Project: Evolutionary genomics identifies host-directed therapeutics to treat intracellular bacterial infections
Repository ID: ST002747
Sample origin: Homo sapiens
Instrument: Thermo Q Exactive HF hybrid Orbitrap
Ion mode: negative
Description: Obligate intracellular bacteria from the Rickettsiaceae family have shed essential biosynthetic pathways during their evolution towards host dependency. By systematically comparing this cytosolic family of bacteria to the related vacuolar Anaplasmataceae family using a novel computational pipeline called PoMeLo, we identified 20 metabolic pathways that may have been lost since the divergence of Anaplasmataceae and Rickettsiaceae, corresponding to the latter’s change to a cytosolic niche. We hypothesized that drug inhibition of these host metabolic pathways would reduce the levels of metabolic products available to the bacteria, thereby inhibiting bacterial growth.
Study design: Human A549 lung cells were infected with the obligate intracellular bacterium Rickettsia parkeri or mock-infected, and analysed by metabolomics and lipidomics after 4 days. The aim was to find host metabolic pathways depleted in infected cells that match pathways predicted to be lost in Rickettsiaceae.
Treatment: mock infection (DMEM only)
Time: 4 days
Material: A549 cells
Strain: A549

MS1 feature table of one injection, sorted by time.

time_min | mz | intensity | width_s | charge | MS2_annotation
5.88 | 760.531 | 7.0e6 | 4 | - | C44H76NO7P [M-H]-
5.89 | 740.525 | 5.4e7 | 5 | 1 | PE 36:3, C41H76NO8P [M-H]-
5.89 | 790.541 | 4.0e7 | 3 | 1 |
5.89 | 710.514 | 3.8e7 | 3 | 1 |
5.90 | 301.792 | 3.4e6 | 4 | - |
5.92 | 736.530 | 8.4e6 | 6 | 1 |
5.93 | 827.594 | 5.4e6 | 8 | - |
5.93 | 868.609 | 3.7e6 | 5 | 1 | PC 38:4, C46H84NO8P [M+CH3COO]-
5.93 | 572.482 | 2.1e6 | 5 | - |
5.95 | 844.609 | 7.4e7 | 7 | 1 | PC 36:2, C44H84NO8P [M+CH3COO]-
5.95 | 830.593 | 4.2e7 | 7 | 1 | PC 36:2, C44H84NO8P [M+HCOO]-
5.95 | 579.511 | 1.7e7 | 5 | 1 |
5.95 | 774.545 | 5.0e6 | 10 | - | C45H78NO7P [M-H]-
5.95 | 584.517 | 3.8e6 | 5 | 1 |
5.95 | 828.610 | 3.1e6 | 9 | 1 |
5.95 | 710.316 | 2.0e6 | 4 | 1 |
5.95 | 814.599 | 1.9e6 | 7 | - |
5.96 | 596.527 | 7.4e7 | 5 | 1 | C36H70NO5-
5.96 | 536.505 | 1.4e7 | 5 | 1 |
5.96 | 690.509 | 4.2e6 | 5 | 1 | PE 32:0, C37H74NO8P [M-H]-
5.96 | 802.600 | 2.0e6 | 5 | - |
5.97 | 582.511 | 4.4e7 | 5 | 1 | C35H68NO5-
5.97 | 650.499 | 1.8e6 | 6 | 1 |
5.98 | 599.501 | 2.9e6 | 7 | 1 |
5.98 | 775.548 | 2.5e6 | 11 | - |
5.98 | 1286.041 | 2.0e6 | 4 | 1 |
5.99 | 381.374 | 1.8e6 | 5 | 1 |
6.03 | 826.599 | 2.5e6 | 5 | - |
6.04 | 686.514 | 2.0e6 | 5 | 1 | C38H74NO7P [M-H]-
6.05 | 856.608 | 3.5e6 | 7 | 1 | PC 38:3, C46H86NO8P [M+HCOO]-
6.05 | 716.525 | 8.0e7 | 5 | 1 |
6.05 | 870.625 | 5.4e6 | 7 | 1 | PC 38:3, C46H86NO8P [M+CH3COO]-
6.05 | 816.577 | 4.7e6 | 6 | 1 | PS 38:1, C44H84NO10P [M-H]-
6.07 | 842.593 | 5.9e6 | 12 | 1 | PS 40:2, C46H86NO10P [M-H]-
6.08 | 1484.070 | 2.8e6 | 3 | 1 |
6.11 | 766.541 | 2.0e8 | 4 | 1 |
6.11 | 776.583 | 5.3e6 | 5 | 1 |
6.11 | 762.569 | 3.2e6 | 5 | 1 |
6.11 | 1534.085 | 4.2e6 | 4 | 1 |
6.11 | 1510.086 | 3.3e6 | 4 | 1 |
6.12 | 664.310 | 1.8e7 | 5 | 1 |
6.13 | 742.541 | 6.9e7 | 7 | 1 |
6.13 | 829.618 | 3.1e6 | 11 | - |
6.15 | 621.474 | 5.1e6 | 4 | 1 |
6.15 | 792.556 | 3.5e6 | 8 | 1 | PE 40:5, C45H80NO8P [M-H]-
6.16 | 828.614 | 6.2e6 | 11 | - | C44H84NO7P [M+CH3COO]-
6.16 | 814.598 | 3.7e6 | 10 | 1 | C44H84NO7P [M+HCOO]-
6.16 | 607.459 | 3.8e6 | 4 | 1 |
6.17 | 788.583 | 9.2e6 | 5 | 1 |
6.18 | 802.598 | 1.4e7 | 5 | 1 |
6.18 | 595.543 | 7.6e6 | 6 | 1 |
6.18 | 581.527 | 6.3e6 | 6 | 1 |
6.18 | 854.629 | 3.3e6 | 6 | 1 | C46H86NO7P [M+CH3COO]-
6.18 | 840.614 | 2.2e6 | 6 | 1 | C46H86NO7P [M+HCOO]-
6.18 | 578.527 | 1.8e6 | 6 | 1 |
6.19 | 778.598 | 2.4e7 | 5 | 1 | PC O-32:0, C40H82NO7P [M+CH3COO]-
6.19 | 765.586 | 7.0e6 | 5 | 1 |
6.21 | 764.583 | 1.5e7 | 5 | - |
6.21 | 598.542 | 6.8e6 | 4 | 1 |
6.21 | 584.527 | 4.6e6 | 5 | 1 |
6.22 | 774.546 | 2.2e7 | 5 | 1 |
6.22 | 852.614 | 2.1e6 | 5 | 1 |
6.22 | 761.583 | 1.8e6 | 5 | 1 |
6.22 | 724.530 | 9.5e7 | 5 | 1 |
6.25 | 1470.130 | 2.0e6 | 4 | 1 |
6.27 | 804.614 | 5.0e7 | 6 | 1 |
6.27 | 790.598 | 3.3e7 | 6 | 1 |
6.27 | 787.599 | 5.7e6 | 6 | 1 |
6.27 | 754.540 | 3.1e6 | 5 | 1 | PE 37:3, C42H78NO8P [M-H]-
6.28 | 605.480 | 2.0e6 | 4 | 1 |
6.31 | 1466.911 | 2.0e6 | 5 | 1 |
6.33 | 816.614 | 8.6e6 | 6 | 1 | C44H86NO7P [M+HCOO]-
6.33 | 854.630 | 3.4e6 | 5 | 1 | C46H86NO7P [M+CH3COO]-
6.33 | 840.615 | 2.2e6 | 5 | 1 |
6.34 | 830.630 | 1.3e7 | 7 | 1 | C44H86NO7P [M+CH3COO]-
6.35 | 1263.831 | 2.8e6 | 5 | 1 |
6.36 | 792.557 | 3.5e6 | 5 | 1 | C45H80NO8P [M-H]-
6.36 | 1402.064 | 1.9e6 | 4 | 1 | C78H151N2O14P2-
6.37 | 700.530 | 1.1e8 | 5 | 1 | C39H75NO7P-
6.37 | 421.405 | 1.9e6 | 5 | 1 |
6.38 | 818.310 | 4.7e6 | 4 | 1 |
6.38 | 804.295 | 1.8e6 | 4 | 1 |
6.39 | 730.541 | 5.2e6 | 5 | 1 | PE 35:1, C40H78NO8P [M-H]-
6.39 | 1452.081 | 2.9e6 | 4 | 1 |
6.40 | 395.389 | 1.3e7 | 5 | 1 |
6.40 | 769.559 | 4.2e6 | 9 | - |
6.41 | 750.546 | 1.1e8 | 5 | 1 | C43H78NO7P [M-H]-
6.41 | 870.625 | 3.8e6 | 5 | 1 | PC 38:3, C46H86NO8P [M+CH3COO]-
6.41 | 738.546 | 2.5e6 | 8 | 1 |
6.42 | 856.608 | 2.5e6 | 5 | 1 | PC 38:3, C46H86NO8P [M+HCOO]-
6.43 | 726.546 | 2.9e7 | 10 | 1 | C41H78NO7P [M-H]-
6.43 | 768.556 | 8.9e6 | 9 | - | PE 38:3, C43H80NO8P [M-H]-
6.43 | 776.561 | 4.7e6 | 5 | 1 | C45H79NO7P-
6.47 | 820.609 | 9.6e6 | 5 | 1 | PC 34:0, C42H84NO8P [M+CH3COO]-
6.47 | 806.593 | 6.3e6 | 4 | 1 |
6.47 | 703.549 | 3.0e6 | 6 | - |
6.53 | 752.561 | 1.1e7 | 5 | 1 |
6.53 | 728.555 | 4.1e6 | 11 | 1 |
6.53 | 869.677 | 3.9e6 | 6 | 1 |
6.53 | 855.665 | 2.2e6 | 5 | 1 | SM 42:3;O2, C47H91N2O6P [M+HCOO]-
